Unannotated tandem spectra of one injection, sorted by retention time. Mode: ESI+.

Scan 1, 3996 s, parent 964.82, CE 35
575.3030[13.6] | 629.3214[10.3] | 669.2593[37.8] | 745.8807[9.9] | 819.4038[13.5] | 849.9821[36.7] | 869.0743[33.8] | 878.4442[24.9] | 879.4138[27.8] | 883.4545[25.7]
892.2297[17.7] | 904.4761[22.2] | 905.9472[21.1] | 906.9558[100.0] | 931.8218[35.8] | 946.7116[24.9] | 949.1572[14.9] | 950.7679[45.8]

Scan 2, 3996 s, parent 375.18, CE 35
182.9306[8.3] | 197.1439[6.6] | 210.9093[6.7] | 220.8679[12.2] | 269.0866[7.7] | 287.2144[8.5] | 289.1711[7.8] | 310.9309[6.8] | 316.0482[6.8] | 325.3697[11.0]
328.9722[11.2] | 339.1624[7.5] | 343.1239[33.9] | 347.2823[93.3] | 355.3238[7.1] | 356.6616[34.4] | 357.2979[100.0] | 366.0480[24.4]

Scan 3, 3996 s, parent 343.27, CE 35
255.2238[2.2] | 275.1677[1.5] | 301.2561[1.9] | 315.3823[2.4] | 325.2607[100.0] | 326.1843[52.2] | 328.1438[2.5]

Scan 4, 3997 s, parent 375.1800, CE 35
203.2259[18.6] | 220.9554[15.1] | 251.3139[14.4] | 275.0196[25.4] | 280.7145[12.8] | 312.1475[11.7] | 315.2512[23.6] | 325.1109[24.1] | 329.1896[12.2] | 331.2656[10.3]
334.9417[25.4] | 338.7152[14.2] | 343.1476[40.8] | 345.3119[20.0] | 347.2854[69.8] | 356.3961[36.1] | 357.2348[100.0] | 358.2968[40.7]

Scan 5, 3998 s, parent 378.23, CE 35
123.0762[2.1] | 125.0607[2.5] | 144.8297[4.6] | 150.9128[3.0] | 175.0678[3.4] | 193.0592[4.8] | 195.1911[2.2] | 253.1642[2.6] | 288.9457[6.6] | 317.2593[2.4]
325.1652[4.0] | 329.2565[3.7] | 342.1634[2.8] | 342.9791[10.6] | 346.2425[2.6] | 347.0049[2.3] | 360.3101[100.0] | 361.2188[36.1]

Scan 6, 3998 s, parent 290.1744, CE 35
85.9252[26.3] | 111.9801[13.3] | 137.0286[100.0] | 138.0534[39.5] | 145.1079[4.2] | 154.0496[48.1] | 155.0248[18.2] | 163.0404[22.5] | 164.0974[14.1] | 177.1183[6.8]
178.0950[6.2] | 205.0387[48.9] | 206.1007[25.5] | 258.1961[4.9] | 259.1555[10.1] | 263.1563[7.6] | 273.2421[34.3] | 282.1751[5.5]

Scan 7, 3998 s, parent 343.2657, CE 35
189.1346[1.1] | 255.1249[1.5] | 271.0982[1.3] | 293.3486[1.1] | 297.1599[3.1] | 307.2707[4.3] | 311.0646[1.1] | 315.3462[1.7] | 325.2385[100.0] | 326.0888[59.9]
328.1831[2.6] | 334.9134[1.7]

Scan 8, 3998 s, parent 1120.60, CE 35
778.1544[72.0] | 840.4384[100.0] | 856.2391[9.2] | 1019.6338[22.8] | 1086.1682[40.3] | 1102.5568[12.6]

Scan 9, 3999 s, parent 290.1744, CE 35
85.9747[17.7] | 87.0760[3.8] | 111.9673[13.6] | 136.9440[100.0] | 138.0576[24.5] | 154.0372[48.7] | 155.1268[11.8] | 162.9792[28.4] | 163.9353[7.9] | 166.1290[3.4]
176.9917[8.9] | 187.1675[4.2] | 189.1061[3.3] | 205.0833[43.2] | 206.1138[11.9] | 259.1770[4.5] | 272.1651[8.5] | 273.2192[20.3]

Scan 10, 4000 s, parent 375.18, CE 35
169.0660[19.4] | 202.8953[14.2] | 221.1650[13.1] | 253.1320[9.1] | 260.7975[10.5] | 277.1917[24.6] | 283.8170[7.8] | 311.0794[11.6] | 313.3134[22.8] | 322.2990[7.7]
324.8119[14.6] | 329.2144[47.2] | 339.0975[41.2] | 341.0336[8.8] | 347.0722[9.4] | 356.3389[24.2] | 357.2685[100.0] | 358.1468[8.2]

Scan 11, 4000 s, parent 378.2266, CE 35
126.8617[2.7] | 133.0183[2.2] | 151.1928[2.2] | 183.1245[1.9] | 217.1211[3.5] | 219.1651[4.1] | 251.8950[2.3] | 288.8517[3.9] | 310.9120[2.9] | 329.1899[2.0]
332.3432[16.8] | 340.3322[3.2] | 342.2701[2.8] | 343.0442[3.5] | 346.6876[9.1] | 360.2582[100.0] | 361.1312[23.0] | 370.2484[2.9]

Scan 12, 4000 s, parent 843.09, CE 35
496.5502[19.4] | 568.8917[52.7] | 587.1436[22.8] | 656.2603[32.3] | 657.4102[58.9] | 664.2111[26.1] | 666.5353[37.3] | 668.7740[30.9] | 697.2274[6.2] | 698.7873[100.0]
759.7880[43.6] | 779.3538[30.2] | 782.7205[22.4] | 796.2516[13.7] | 799.5655[90.3] | 825.0743[50.1] | 825.8515[14.6] | 827.8976[44.6]

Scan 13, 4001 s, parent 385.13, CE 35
180.9860[88.2] | 213.2149[1.7] | 231.1192[100.0] | 255.1512[2.2] | 271.3300[1.8] | 310.3385[2.6] | 326.3454[1.7] | 339.3511[2.3] | 350.9418[1.8] | 353.2915[5.1]
355.7176[1.9] | 356.7821[2.3] | 357.4239[1.7] | 364.8642[1.8] | 366.2555[5.8] | 367.2081[19.7] | 368.1572[3.8] | 370.3103[1.8]

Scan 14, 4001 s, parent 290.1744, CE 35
85.8917[26.0] | 86.8952[7.8] | 111.9531[10.9] | 131.0361[3.7] | 136.9720[100.0] | 138.0022[44.3] | 154.0337[46.7] | 155.1212[30.6] | 163.0810[18.3] | 163.9654[11.3]
177.1702[6.7] | 187.1409[3.9] | 205.0060[44.9] | 206.1438[15.9] | 258.2859[7.4] | 259.2567[5.9] | 272.3219[9.7] | 273.1391[20.4]

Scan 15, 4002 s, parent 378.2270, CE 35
125.1174[2.1] | 137.0980[2.5] | 138.8311[3.4] | 141.1223[1.9] | 164.9265[2.7] | 185.1001[4.3] | 211.0563[2.9] | 217.0522[2.3] | 289.2133[8.0] | 313.7957[2.7]
332.2175[13.7] | 337.2698[2.6] | 342.2923[6.5] | 346.3703[2.2] | 347.1965[2.5] | 351.1727[3.5] | 360.2724[100.0] | 361.3142[15.6]

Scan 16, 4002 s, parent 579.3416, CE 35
290.2715[100.0] | 352.3975[4.3] | 365.3624[3.3] | 391.0815[2.7] | 392.4396[13.3] | 413.3289[4.5] | 417.2224[5.2] | 466.1008[5.5] | 467.2803[5.2] | 498.7473[4.0]
521.3553[4.8] | 532.2162[4.3] | 535.5076[2.8] | 543.5031[9.0] | 544.1691[3.2] | 548.5279[2.5] | 557.4116[7.0] | 561.1738[7.5]

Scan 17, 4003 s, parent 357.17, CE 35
165.0850[2.5] | 190.9979[1.2] | 195.1674[1.6] | 213.1756[1.5] | 223.0659[1.6] | 245.2690[2.7] | 254.9817[1.6] | 297.1459[11.2] | 298.2260[3.3] | 307.1264[2.7]
311.2140[1.8] | 314.2047[1.2] | 321.2443[11.5] | 325.2693[2.3] | 329.3629[2.5] | 338.2040[4.7] | 339.2216[100.0] | 347.9239[1.2]

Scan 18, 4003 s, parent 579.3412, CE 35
182.7976[8.1] | 189.8947[10.2] | 279.7538[9.2] | 290.2689[100.0] | 321.1015[8.8] | 391.1631[9.1] | 422.0314[4.1] | 423.1328[6.2] | 437.4614[10.1] | 466.1102[5.8]
488.4228[6.9] | 513.8168[9.1] | 536.4872[4.7] | 543.2203[4.7] | 549.4913[13.0] | 559.6224[7.2] | 561.1654[33.8] | 561.7672[9.1]

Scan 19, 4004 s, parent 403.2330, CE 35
186.1930[1.4] | 249.7470[1.7] | 284.7779[1.3] | 290.2311[31.1] | 291.3062[100.0] | 330.2142[1.1] | 337.2292[8.3] | 340.3510[1.2] | 341.1302[2.8] | 355.1583[8.9]
358.3987[1.6] | 368.0644[1.7] | 369.2814[2.6] | 372.1992[1.4] | 373.2158[1.6] | 374.3020[2.2] | 386.0625[5.8] | 387.1104[1.9]

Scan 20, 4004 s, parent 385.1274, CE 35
123.0437[1.3] | 152.9747[5.9] | 181.0349[78.0] | 199.1364[1.4] | 231.0460[100.0] | 247.1219[2.2] | 255.1460[2.6] | 311.3257[1.9] | 325.3862[4.7] | 326.2958[1.7]
344.1505[3.4] | 353.1142[8.6] | 354.1803[2.7] | 356.7818[2.7] | 367.3364[20.5] | 368.2623[2.3] | 375.9532[1.4] | 377.0346[2.1]

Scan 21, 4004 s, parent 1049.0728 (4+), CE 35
877.8248[21.1] | 997.4692[59.5] | 1020.8975[37.4] | 1107.7054[22.4] | 1131.3462[27.0] | 1132.4724[22.2] | 1211.8555[53.1] | 1316.1346[55.8] | 1316.8489[30.5] | 1604.2052[20.7]
1838.7423[63.4] | 1874.3209[44.7] | 1936.5349[36.1] | 1947.5958[59.1] | 1952.7336[31.4] | 1956.9861[22.0] | 1983.0055[100.0] | 1996.6189[46.5]

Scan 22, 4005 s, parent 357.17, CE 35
165.0464[2.1] | 167.0143[1.4] | 195.1454[2.1] | 203.0822[2.6] | 235.2398[2.6] | 238.2094[1.7] | 263.1584[1.5] | 297.1865[13.7] | 298.3261[3.4] | 303.2888[2.6]
307.1327[2.8] | 309.2492[1.4] | 311.2178[2.4] | 321.2948[10.0] | 325.2242[3.2] | 329.2462[2.1] | 338.2990[4.7] | 339.2723[100.0]

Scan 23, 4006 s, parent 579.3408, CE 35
234.8207[2.0] | 284.2213[2.2] | 290.1721[100.0] | 298.2064[3.1] | 362.3685[2.8] | 371.2413[4.4] | 397.2021[3.9] | 403.8967[3.1] | 445.2022[2.3] | 449.3624[5.2]
475.3890[4.9] | 529.3243[5.6] | 535.3265[3.2] | 543.5158[3.7] | 552.2071[5.1] | 560.7757[4.4] | 561.3765[5.9] | 569.8522[3.9]

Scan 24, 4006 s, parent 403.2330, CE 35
113.9759[1.6] | 136.9034[1.2] | 182.9846[1.5] | 290.2189[26.7] | 291.2410[100.0] | 309.8499[1.9] | 331.1326[3.2] | 336.2950[2.1] | 337.3835[12.0] | 345.2856[1.0]
355.2696[19.8] | 358.4026[3.2] | 359.1334[2.9] | 369.3694[2.8] | 372.4128[1.6] | 373.3620[2.5] | 387.2473[2.1] | 390.3127[1.1]

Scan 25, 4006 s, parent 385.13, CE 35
153.1140[2.8] | 181.0777[84.0] | 204.9914[2.4] | 231.0312[100.0] | 243.7580[1.8] | 255.2492[3.0] | 293.2285[2.3] | 299.2112[2.1] | 310.3141[2.0] | 311.2997[1.6]
325.3175[3.7] | 326.2885[1.6] | 339.2443[1.8] | 353.1510[3.9] | 355.3020[1.6] | 357.2610[4.5] | 366.6535[7.5] | 367.3062[15.2]

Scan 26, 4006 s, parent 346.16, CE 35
137.0239[4.6] | 196.0247[26.1] | 221.2020[6.2] | 223.1072[5.0] | 241.2903[3.9] | 243.0477[3.9] | 258.2067[11.1] | 287.1459[5.8] | 289.2740[6.3] | 293.2634[7.8]
302.2424[9.5] | 309.3632[5.8] | 314.2228[15.8] | 327.1417[18.2] | 328.1857[100.0] | 329.2457[14.7] | 330.9841[4.3] | 337.3428[12.5]

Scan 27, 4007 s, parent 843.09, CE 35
400.9445[81.8] | 548.0448[41.8] | 577.5335[14.8] | 646.6807[20.5] | 696.5791[20.8] | 722.4791[39.4] | 741.0499[36.1] | 745.0731[17.1] | 753.6801[44.7] | 754.7342[100.0]
758.3105[20.1] | 765.7728[28.3] | 767.1592[55.1] | 784.3143[15.9] | 787.2214[24.7] | 797.0081[35.2] | 804.1167[23.3] | 824.5256[53.0]

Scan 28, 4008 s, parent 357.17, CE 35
165.1620[3.3] | 171.0771[1.1] | 233.1830[1.7] | 247.0626[1.0] | 263.1994[2.5] | 297.2537[7.4] | 299.1491[1.4] | 307.2930[1.1] | 311.1470[1.7] | 321.1705[11.5]
325.2937[2.5] | 329.1677[4.1] | 339.1573[100.0]

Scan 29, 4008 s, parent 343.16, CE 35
161.0114[1.4] | 189.1789[1.5] | 213.1324[1.5] | 217.1151[1.7] | 219.0659[1.5] | 255.2670[3.3] | 293.1030[2.1] | 296.6758[1.4] | 307.1755[2.8] | 311.1328[2.1]
325.4016[100.0] | 326.1970[99.7]

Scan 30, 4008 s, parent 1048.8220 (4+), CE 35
872.4065[11.4] | 996.9807[9.6] | 1021.0800[18.1] | 1069.9675[13.6] | 1107.6635[11.0] | 1108.6066[8.2] | 1131.3186[19.8] | 1169.2290[26.8] | 1212.1062[18.8] | 1238.1285[9.6]
1316.1864[18.6] | 1316.9412[12.4] | 1838.1497[27.9] | 1889.0079[9.1] | 1961.2037[86.3] | 1963.3889[10.5] | 1979.1003[22.0] | 1984.5167[100.0]

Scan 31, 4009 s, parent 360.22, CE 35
135.1237[3.9] | 165.0822[3.2] | 235.1144[3.3] | 247.1268[3.5] | 249.0441[6.5] | 257.1785[14.6] | 271.1151[5.5] | 275.1138[13.1] | 289.2226[4.4] | 306.8484[3.6]
311.2255[4.9] | 324.7447[11.0] | 328.2072[100.0] | 337.1921[3.9] | 341.2862[25.7] | 342.2671[40.4] | 343.0100[14.3] | 350.8441[6.8]

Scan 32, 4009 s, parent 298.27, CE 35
262.2668[1.1] | 263.2419[1.0] | 280.2510[100.0] | 281.1911[1.1]

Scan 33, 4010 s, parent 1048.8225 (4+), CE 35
796.3239[2.2] | 1017.4688[2.1] | 1107.2893[2.8] | 1138.3633[3.2] | 1373.2972[4.5] | 1604.3409[4.5] | 1890.2054[23.7] | 1903.6844[4.9] | 1936.9796[3.3] | 1944.3793[3.0]
1950.0035[4.6] | 1959.3414[100.0] | 1976.2361[31.5] | 1978.2194[2.4] | 1982.3284[2.5] | 1983.2039[2.4] | 1988.5682[7.5] | 1999.8959[2.3]

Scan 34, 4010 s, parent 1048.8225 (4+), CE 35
859.2957[10.1] | 872.4729[9.6] | 988.2834[16.7] | 997.4640[20.6] | 1020.9067[23.8] | 1107.5596[37.7] | 1125.5393[12.2] | 1131.6283[23.2] | 1203.6824[11.6] | 1284.4243[11.4]
1316.2573[25.9] | 1861.6365[100.0] | 1943.6630[33.4] | 1948.5387[11.9] | 1950.4708[83.3] | 1968.1263[24.9] | 1995.9382[12.2] | 1999.1731[74.0]

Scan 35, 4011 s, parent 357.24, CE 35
165.1132[2.3] | 203.1624[1.2] | 293.1543[1.5] | 297.1881[6.6] | 298.2412[1.1] | 307.2125[1.3] | 311.1651[1.9] | 321.2273[3.8] | 325.0161[1.6] | 328.8022[1.8]
339.2653[100.0]

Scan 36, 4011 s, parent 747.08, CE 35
339.1606[17.2] | 369.7990[60.0] | 373.1007[26.3] | 375.0485[44.6] | 533.4544[19.9] | 560.2352[32.1] | 591.6907[24.2] | 595.3630[47.6] | 597.5207[37.3] | 645.8967[29.4]
655.5926[78.1] | 701.8784[40.8] | 702.7320[40.6] | 711.4602[17.6] | 725.3347[24.6] | 728.6849[64.1] | 729.4387[90.5] | 731.1489[100.0]

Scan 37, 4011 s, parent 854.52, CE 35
488.4843[7.6] | 510.2812[4.5] | 547.6130[6.5] | 675.7708[10.2] | 681.5255[5.5] | 723.0443[8.7] | 726.1232[7.7] | 735.5967[9.0] | 753.7929[20.4] | 756.6111[100.0]
774.4343[44.8] | 780.4631[4.5] | 805.2078[19.6] | 838.6148[9.4]

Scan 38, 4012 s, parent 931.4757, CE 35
317.2334[31.6] | 538.8499[46.1] | 557.0441[7.8] | 567.6171[35.4] | 604.5541[11.2] | 671.5039[6.2] | 715.5922[26.8] | 735.6871[24.7] | 818.5753[12.5] | 829.6705[20.3]
848.4018[100.0] | 873.5590[20.2] | 877.8067[20.9] | 882.1727[72.6] | 893.1783[65.8] | 895.5936[53.6] | 913.4579[36.4]

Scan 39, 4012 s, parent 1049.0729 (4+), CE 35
877.7260[5.1] | 1007.6907[2.3] | 1021.3928[3.9] | 1069.7615[5.1] | 1107.4752[2.7] | 1131.2024[4.9] | 1211.6516[9.3] | 1237.7712[3.1] | 1316.6295[2.4] | 1531.2600[2.3]
1889.1975[2.6] | 1904.0574[2.9] | 1911.1781[4.4] | 1950.8822[3.0] | 1986.0100[16.9] | 1987.8619[17.1] | 1989.3893[7.3] | 1993.5946[100.0]

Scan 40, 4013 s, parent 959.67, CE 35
584.8122[10.6] | 630.3337[33.5] | 640.5388[31.5] | 736.4197[20.5] | 775.0540[13.0] | 786.9946[3.4] | 874.2742[100.0] | 891.3344[16.4] | 902.9681[18.1] | 923.1403[38.3]
927.4097[59.4] | 941.4211[6.8]

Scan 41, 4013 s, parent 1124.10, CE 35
532.1625[15.4] | 792.4615[10.3] | 837.8579[18.2] | 908.7917[10.3] | 935.2144[10.2] | 963.9379[7.1] | 966.0752[15.4] | 978.1503[11.7] | 1003.4844[13.5] | 1007.7181[16.3]
1019.6497[13.7] | 1020.8442[29.7] | 1036.7941[21.0] | 1049.3093[7.3] | 1051.4539[56.8] | 1052.4424[53.1] | 1086.2224[100.0] | 1091.6367[7.6]

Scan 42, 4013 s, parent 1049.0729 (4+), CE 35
951.4862[34.7] | 985.3438[36.0] | 987.5840[34.1] | 997.3638[75.8] | 1021.1292[65.3] | 1070.3430[46.5] | 1108.0593[83.0] | 1131.5004[100.0] | 1169.3005[33.8] | 1194.5586[42.3]
1211.4556[46.7] | 1212.4275[31.2] | 1238.1436[32.1] | 1316.1361[69.0] | 1317.0812[52.0] | 1372.6614[40.0] | 1868.9974[56.2] | 1885.0201[32.2]

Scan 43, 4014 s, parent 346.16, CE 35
112.0314[4.5] | 192.0624[9.8] | 196.1252[17.5] | 219.1441[4.7] | 261.2424[5.0] | 271.1869[6.8] | 279.2221[4.7] | 282.8715[4.8] | 286.2178[6.4] | 297.3228[7.9]
309.9821[8.2] | 311.0323[9.8] | 314.1186[8.1] | 317.2851[4.1] | 327.3088[21.8] | 328.1429[100.0] | 329.0219[11.9] | 331.2535[5.2]

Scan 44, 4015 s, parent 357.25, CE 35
187.0949[2.1] | 217.1338[1.1] | 233.0670[3.3] | 263.1863[2.6] | 283.1444[1.2] | 297.3229[1.7] | 307.2628[2.1] | 311.3214[1.9] | 315.7069[2.1] | 321.3040[9.8]
325.1556[3.5] | 339.1961[100.0]

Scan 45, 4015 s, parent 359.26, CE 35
167.1550[3.6] | 176.9659[2.2] | 205.0752[6.9] | 214.9750[4.7] | 235.2039[5.2] | 236.9754[1.9] | 246.0792[17.2] | 277.2766[1.7] | 296.3489[3.8] | 301.2811[3.0]
311.2242[2.3] | 313.3230[5.5] | 323.3793[13.1] | 327.1740[8.6] | 328.8230[3.6] | 331.2419[2.7] | 341.2859[100.0] | 350.8793[2.7]

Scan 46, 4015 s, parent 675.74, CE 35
404.2630[8.4] | 423.2575[8.0] | 451.1490[11.0] | 543.4286[16.0] | 553.4614[8.3] | 561.8367[14.8] | 591.5683[12.1] | 602.0208[18.0] | 611.3447[16.2] | 615.6313[10.6]
625.4529[12.1] | 635.5162[11.3] | 637.4716[15.5] | 639.5576[18.1] | 643.1002[41.7] | 645.4449[12.7] | 657.0466[100.0] | 657.7189[13.0]

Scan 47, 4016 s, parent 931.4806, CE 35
503.6855[61.3] | 519.6518[18.9] | 573.6361[80.9] | 650.6136[44.1] | 670.7785[44.1] | 875.4092[100.0] | 894.6550[66.7] | 912.7132[30.6] | 913.4662[34.2]

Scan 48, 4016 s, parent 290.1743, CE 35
84.0297[2.0] | 85.9659[23.7] | 111.9246[14.2] | 130.9507[5.8] | 136.9852[100.0] | 145.0942[2.1] | 153.0244[3.2] | 154.1022[58.8] | 162.9898[34.9] | 168.1908[2.1]
173.0033[2.5] | 177.1428[9.6] | 204.1275[2.4] | 205.1007[44.7] | 207.2169[1.9] | 258.1512[3.9] | 272.2065[17.0] | 273.0403[3.9]

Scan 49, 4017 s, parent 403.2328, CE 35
113.9810[1.8] | 249.2744[1.3] | 290.2588[100.0] | 328.9019[1.7] | 371.2728[1.5] | 385.2009[4.0]

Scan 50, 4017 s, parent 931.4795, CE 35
660.9246[100.0] | 874.5148[50.0] | 912.8381[58.6]

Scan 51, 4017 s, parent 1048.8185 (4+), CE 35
800.7600[8.2] | 801.4454[7.5] | 997.0432[11.8] | 1025.5596[8.9] | 1107.5793[29.8] | 1130.9854[10.0] | 1315.6957[8.8] | 1316.5302[13.7] | 1519.1106[11.8] | 1780.8917[10.2]
1915.6891[27.2] | 1935.0956[100.0] | 1962.8900[16.2] | 1977.0343[13.5] | 1981.2522[67.2] | 1993.2369[52.3] | 1996.8666[22.6] | 1998.5648[21.1]

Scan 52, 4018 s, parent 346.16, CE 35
148.9830[6.5] | 179.1123[5.5] | 194.1515[5.2] | 196.2068[16.2] | 243.1324[8.9] | 275.0543[8.5] | 284.2418[6.2] | 293.2764[9.3] | 297.0418[12.9] | 299.2622[4.5]
310.1608[18.9] | 310.9017[4.9] | 314.0627[19.5] | 315.1596[9.0] | 327.7276[43.1] | 328.3310[100.0] | 329.1248[9.6] | 331.0367[13.7]

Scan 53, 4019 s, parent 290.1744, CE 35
85.9281[18.1] | 112.1124[16.9] | 120.9803[7.5] | 131.0787[6.0] | 137.0674[100.0] | 137.9812[4.2] | 153.1548[7.1] | 154.1511[99.9] | 163.1191[19.1] | 166.1927[6.2]
177.0410[23.7] | 189.2042[2.4] | 190.0902[2.8] | 205.0515[76.2] | 233.1508[3.3] | 258.1630[3.2] | 272.3073[12.7] | 275.2242[1.7]

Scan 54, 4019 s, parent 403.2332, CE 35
114.0199[3.6] | 235.1030[2.3] | 249.1360[2.6] | 290.1898[100.0] | 310.9778[1.2] | 385.2417[3.8]

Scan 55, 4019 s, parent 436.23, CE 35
281.3479[1.7] | 293.3029[1.4] | 355.2595[1.5] | 374.3234[1.4] | 376.3631[1.3] | 386.0553[1.1] | 387.1218[1.4] | 390.2802[3.1] | 391.1953[2.7] | 393.3162[1.7]
394.8982[1.3] | 401.0087[100.0] | 403.6772[2.0] | 405.0600[2.3] | 418.2829[11.1] | 419.3447[4.2]

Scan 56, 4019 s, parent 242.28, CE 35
70.9097[17.1] | 112.0777[1.2] | 113.0404[2.5] | 113.9230[4.1] | 120.9268[1.1] | 130.0882[100.0] | 135.9031[1.5] | 156.9532[1.2] | 164.0913[1.2] | 166.9648[2.3]
170.0474[1.2] | 182.1558[1.8] | 182.8820[1.6] | 195.8488[1.2] | 215.0720[2.4] | 224.1686[26.8] | 225.1018[2.6] | 233.1368[1.8]

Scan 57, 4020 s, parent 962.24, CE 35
284.0314[12.6] | 607.4227[7.2] | 925.4832[92.3] | 933.0932[100.0]

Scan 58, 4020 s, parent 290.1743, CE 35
86.0245[24.5] | 112.0141[13.3] | 121.9979[2.6] | 131.1607[4.9] | 137.0118[100.0] | 145.0154[2.3] | 151.1305[1.8] | 154.0058[48.0] | 163.0533[23.7] | 166.1451[3.6]
173.0023[3.6] | 177.0753[16.4] | 205.0316[40.4] | 227.0514[2.8] | 254.1278[1.8] | 258.2808[9.6] | 272.2104[13.0] | 272.9968[6.2]

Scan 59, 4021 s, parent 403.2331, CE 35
114.0585[4.5] | 198.9781[1.1] | 207.0815[1.0] | 220.9056[2.8] | 235.1215[1.1] | 290.1626[100.0] | 360.3619[2.4] | 367.2231[1.3] | 382.4494[1.8] | 385.1639[8.1]

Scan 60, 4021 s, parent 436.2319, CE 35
233.1380[1.1] | 333.2338[1.4] | 391.2704[2.2] | 401.0098[100.0] | 405.0873[1.3] | 417.5009[5.8] | 418.1915[8.5] | 419.1205[2.8]

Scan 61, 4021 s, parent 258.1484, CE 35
151.9780[4.6] | 173.0081[100.0] | 240.0966[4.3]

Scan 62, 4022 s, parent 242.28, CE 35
70.9753[7.2] | 112.8768[7.5] | 121.9608[2.7] | 128.0082[5.2] | 130.1320[100.0] | 133.0786[11.9] | 164.1774[2.5] | 172.1632[2.9] | 172.8432[5.7] | 182.9879[3.4]
188.0311[1.3] | 197.0954[2.2] | 200.0685[4.1] | 214.2394[13.0] | 220.2317[4.9] | 224.1956[30.1] | 225.1300[6.7] | 226.1455[5.9]

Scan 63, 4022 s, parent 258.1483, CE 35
151.9932[4.3] | 173.0033[100.0] | 240.0051[2.8]

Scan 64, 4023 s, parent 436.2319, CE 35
390.2180[1.7] | 391.1759[1.4] | 400.4583[9.4] | 401.1157[100.0] | 417.3581[3.5] | 418.2585[8.4] | 419.2731[3.7] | 426.9232[1.0]

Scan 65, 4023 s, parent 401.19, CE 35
167.1607[8.2] | 181.0727[100.0] | 183.0544[3.4] | 201.1514[3.6] | 233.0312[22.2] | 247.1038[6.4] | 249.2734[3.4] | 271.1346[5.9] | 303.1928[3.7] | 311.2371[3.2]
325.3936[2.6] | 341.3589[5.2] | 360.1571[2.5] | 369.1983[14.9] | 373.4198[2.8] | 382.7204[12.7] | 383.3321[39.6] | 384.3604[3.1]

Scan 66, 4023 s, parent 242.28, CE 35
70.9193[11.0] | 98.0343[2.9] | 113.0949[3.7] | 114.0020[8.3] | 130.1284[100.0] | 155.8701[2.1] | 160.8573[5.2] | 184.1777[4.0] | 196.1318[2.5] | 197.2156[2.2]
199.1317[1.4] | 201.0028[4.5] | 207.9038[2.0] | 209.9723[2.7] | 218.9830[2.1] | 224.1834[30.5] | 225.0401[3.1] | 227.2323[2.9]

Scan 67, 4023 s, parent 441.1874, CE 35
246.0883[3.4] | 247.1403[14.6] | 257.0887[10.3] | 259.9064[8.2] | 264.9240[4.3] | 279.1677[2.0] | 282.3051[3.0] | 292.3010[4.3] | 325.6886[3.3] | 328.3364[2.2]
339.0438[19.5] | 365.1107[10.7] | 381.4664[13.5] | 408.3179[18.4] | 413.2082[23.7] | 422.4805[8.1] | 426.2091[100.0] | 427.3192[52.5]

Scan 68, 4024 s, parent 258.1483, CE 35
152.0122[5.1] | 172.9833[100.0] | 187.1978[1.2] | 240.1682[2.6]

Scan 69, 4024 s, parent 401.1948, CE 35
148.0789[4.0] | 150.9704[2.4] | 181.0750[100.0] | 194.8764[1.3] | 201.1023[4.3] | 206.9471[2.0] | 216.2535[1.8] | 232.9815[9.5] | 247.1636[5.6] | 256.9266[1.8]
329.3409[2.0] | 346.8484[3.0] | 358.7072[2.0] | 368.9980[4.0] | 382.9046[11.7]

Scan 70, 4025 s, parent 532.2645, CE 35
368.1193[1.1] | 369.7404[2.3] | 383.4177[2.3] | 386.2799[1.7] | 425.0480[2.1] | 443.3105[1.4] | 447.0507[1.2] | 453.1957[1.8] | 461.5130[1.9] | 471.3900[1.2]
480.2147[1.3] | 487.1525[1.1] | 500.9866[1.4] | 503.4763[2.4] | 504.4506[3.6] | 514.0263[100.0] | 515.0880[3.4] | 522.9255[1.1]

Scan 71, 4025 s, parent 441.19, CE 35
223.0428[5.7] | 251.2916[6.1] | 266.1798[6.0] | 279.3500[5.1] | 328.1701[4.1] | 364.4434[5.7] | 367.2534[8.9] | 367.9533[5.0] | 381.2986[5.6] | 383.2922[7.4]
394.4498[3.8] | 397.2687[4.0] | 405.4539[4.7] | 408.9392[4.5] | 419.1511[3.5] | 423.2241[50.2] | 426.2698[100.0] | 427.2267[4.3]

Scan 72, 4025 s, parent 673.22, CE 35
285.1105[10.0] | 387.0056[16.2] | 416.9191[13.8] | 470.3370[11.4] | 476.3975[13.8] | 503.9130[15.6] | 517.2366[15.1] | 557.8297[28.1] | 562.5297[13.9] | 574.8721[13.2]
589.3749[14.3] | 600.1236[10.6] | 633.7668[25.9] | 637.3669[23.3] | 641.2457[19.8] | 654.6870[27.2] | 655.6472[100.0] | 664.9631[15.8]

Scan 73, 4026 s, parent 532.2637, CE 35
190.2016[1.9] | 294.2662[1.5] | 326.9028[1.8] | 355.1002[1.3] | 367.1160[2.8] | 383.3627[2.6] | 402.2653[2.1] | 419.3528[1.4] | 420.2599[1.9] | 434.2949[4.5]
449.1905[2.0] | 453.3458[1.4] | 479.7087[1.4] | 488.0679[3.2] | 495.7214[2.7] | 513.5634[10.6] | 514.1985[100.0] | 515.2521[6.5]

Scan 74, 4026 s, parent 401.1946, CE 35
166.0267[2.6] | 167.1302[2.2] | 181.1104[100.0] | 201.2484[3.2] | 218.9344[1.5] | 233.1175[19.1] | 247.0941[3.2] | 248.8397[1.8] | 263.1396[1.6] | 285.1954[1.6]
319.1664[2.1] | 323.0000[2.3] | 351.3779[1.9] | 365.4310[1.6] | 369.2489[5.4] | 370.2497[2.0] | 372.7195[1.9] | 383.3272[24.1]

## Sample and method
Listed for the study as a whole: food metagenome, blank sample
MS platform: LTQ-FT (Thermo Fisher Scientific)
Sample: food: Pork sausage Vienna; organism: food metagenome
Dataset: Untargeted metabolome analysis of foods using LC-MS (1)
